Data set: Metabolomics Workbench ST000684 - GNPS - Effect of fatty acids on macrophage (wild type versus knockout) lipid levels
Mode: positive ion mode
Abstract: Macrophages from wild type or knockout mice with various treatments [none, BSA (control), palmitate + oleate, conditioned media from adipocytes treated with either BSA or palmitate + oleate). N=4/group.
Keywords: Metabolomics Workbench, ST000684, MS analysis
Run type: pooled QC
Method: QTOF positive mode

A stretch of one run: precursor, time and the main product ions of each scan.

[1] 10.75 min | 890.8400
# m/z|I
565.5191|2
577.5200|30
579.5342|4
589.5162|21
591.5356|100
593.5481|3
603.5350|36
605.5485|12
617.5520|31
873.7798|3
873.8137|3

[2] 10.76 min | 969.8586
# m/z|I
59.0635|2
670.5885|3
681.5766|2
682.5867|2
883.7921|2
884.7803|72
885.7646|2
909.7870|11
911.7609|2
911.8068|5
952.8280|2
952.8600|2
969.8686|100

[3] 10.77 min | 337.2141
# m/z|I
59.0636|100
84.0811|3
201.0457|3
236.1548|3
254.1503|2
295.2122|2
337.2173|51

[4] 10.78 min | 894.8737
# m/z|I
567.5571|5
577.5180|9
592.5698|3
593.5739|49
594.5807|3
595.5882|50
605.5510|43
606.5563|5
621.6048|12
877.8478|2
892.0049|1
894.8685|100

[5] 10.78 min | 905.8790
# m/z|I
265.2530|4
266.2563|2
577.5194|22
578.5225|34
603.5343|52
604.5377|75
605.5488|72
606.5519|100
607.5617|7
631.5667|17
632.5698|36
634.5853|3
888.8104|14
902.9337|4

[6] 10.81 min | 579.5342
# m/z|I
301.1417|93
302.1472|2
579.5350|100

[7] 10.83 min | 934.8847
# m/z|I
577.5226|4
604.5391|4
605.5495|9
606.5498|9
633.5750|13
634.5715|15
635.5759|9
649.5195|100
650.5065|9
651.5385|6
660.5730|5
827.6559|11
867.8823|5
899.7448|5
917.7366|6
917.8147|17

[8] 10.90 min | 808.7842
# m/z|I
184.0742|3
240.2655|4
523.4770|5
535.5046|2
537.5237|7
551.5030|100
552.5703|3
808.7737|32

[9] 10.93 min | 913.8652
# m/z|I
537.5250|13
538.5280|17
563.5407|12
564.5419|18
565.5538|45
566.5579|73
591.5699|28
592.5737|50
611.5403|10
612.5439|19
613.5564|10
614.5603|19
626.5211|13
639.5715|14
640.5712|42
654.5533|15
656.5685|20
896.8138|100

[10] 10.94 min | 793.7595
# m/z|I
537.5257|100
551.5063|11
565.5557|3
652.5364|3
733.6150|2
793.7698|17

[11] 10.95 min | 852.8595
# m/z|I
551.5048|8
552.5088|12
552.5715|5
553.5050|6
553.5785|100
563.5418|78
564.5446|10
565.5450|2
567.5592|9
577.5195|16
578.5231|22
578.5887|2
579.5178|4
579.5920|74
593.5700|16
835.8306|27

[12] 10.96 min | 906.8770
# m/z|I
551.5054|18
577.5224|35
579.5366|22
605.5526|100
606.5591|2
607.5673|68
633.5844|75
661.6182|2
889.8174|3

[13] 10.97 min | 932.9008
# m/z|I
88.1133|4
549.4905|10
551.5031|7
577.5197|67
603.5349|9
605.5520|35
631.5676|30
633.5828|100
634.5827|2
659.5990|85
661.6137|11
687.6297|2
915.8361|8

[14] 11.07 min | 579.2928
# m/z|I
301.1418|100
579.2936|15

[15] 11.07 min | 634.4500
# m/z|I
88.1109|1
131.0708|1
133.0860|5
177.1128|2
247.1993|1
247.2104|1
291.2327|1
335.2531|4
427.9095|2
452.9452|1
572.8788|3
617.1849|3
617.4234|17
617.4619|1
634.4481|100

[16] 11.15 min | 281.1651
# m/z|I
121.0276|4
122.0318|4
123.0331|4
149.0234|44
150.0263|77
151.0283|100
205.0859|4
206.0885|7
207.0942|15
281.1652|20

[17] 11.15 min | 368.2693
# m/z|I
88.1123|100
89.1163|48
90.1197|7
199.9649|5
323.3059|3
368.2687|57

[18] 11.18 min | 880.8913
# m/z|I
553.5844|7
578.5182|11
579.5320|35
579.5981|18
580.5419|7
580.5923|5
581.5453|10
581.6074|100
591.5726|82
592.5786|15
593.5723|20
605.5481|7
606.5510|10
607.5647|19
607.6140|5
863.8584|15
863.9000|5
869.8011|12

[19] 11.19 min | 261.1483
# m/z|I
59.0679|10
98.9769|77
98.9874|10
99.9754|10
100.9735|7
140.0010|27
141.0057|40
142.0362|31
156.9649|8
159.0332|35
159.9992|33
160.0332|8
200.9241|9
200.9691|14
201.0192|37
201.0782|9
219.1238|32
242.9688|100

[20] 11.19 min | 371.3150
# m/z|I
59.0652|12
71.0891|8
88.1143|10
101.0611|20
109.1046|9
111.0446|30
129.0547|89
147.0671|30
162.1358|7
241.1776|25
259.1888|35
259.2089|12
268.2503|10
268.9753|36
355.0664|16
355.2246|19
356.2348|9
371.3148|100

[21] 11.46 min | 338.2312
# m/z|I
59.0626|100
60.0647|18
60.0828|28
69.0702|3
88.1137|5
109.0985|4
149.0242|13
170.1013|3
177.0143|3
255.1408|4
256.2594|4
279.1562|12
280.1872|6
296.1624|4
296.1961|7
303.2984|5
321.2786|4
321.3102|7

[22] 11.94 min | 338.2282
# m/z|I
59.0625|100
60.0656|16
60.0831|31
84.0822|3
88.1129|5
149.0228|12
205.0855|3
255.1462|4
256.2656|3
277.9597|2
278.9359|3
279.1606|8
296.1979|5
303.3086|2
321.2596|2
321.3171|7

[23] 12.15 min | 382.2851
# m/z|I
60.0832|4
88.1119|5
102.1278|100
103.1313|56
104.0696|2
104.1345|11
280.9299|2
301.1408|51
323.2244|3

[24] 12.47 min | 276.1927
# m/z|I
57.0728|3
98.9750|7
158.0115|14
161.0951|7
164.0701|4
177.1270|6
178.1230|6
215.9722|3
216.0528|3
216.1394|3
217.0504|5
217.1578|9
218.1558|3
220.1333|8
233.1896|13
234.1847|100
259.1736|3
276.1960|88
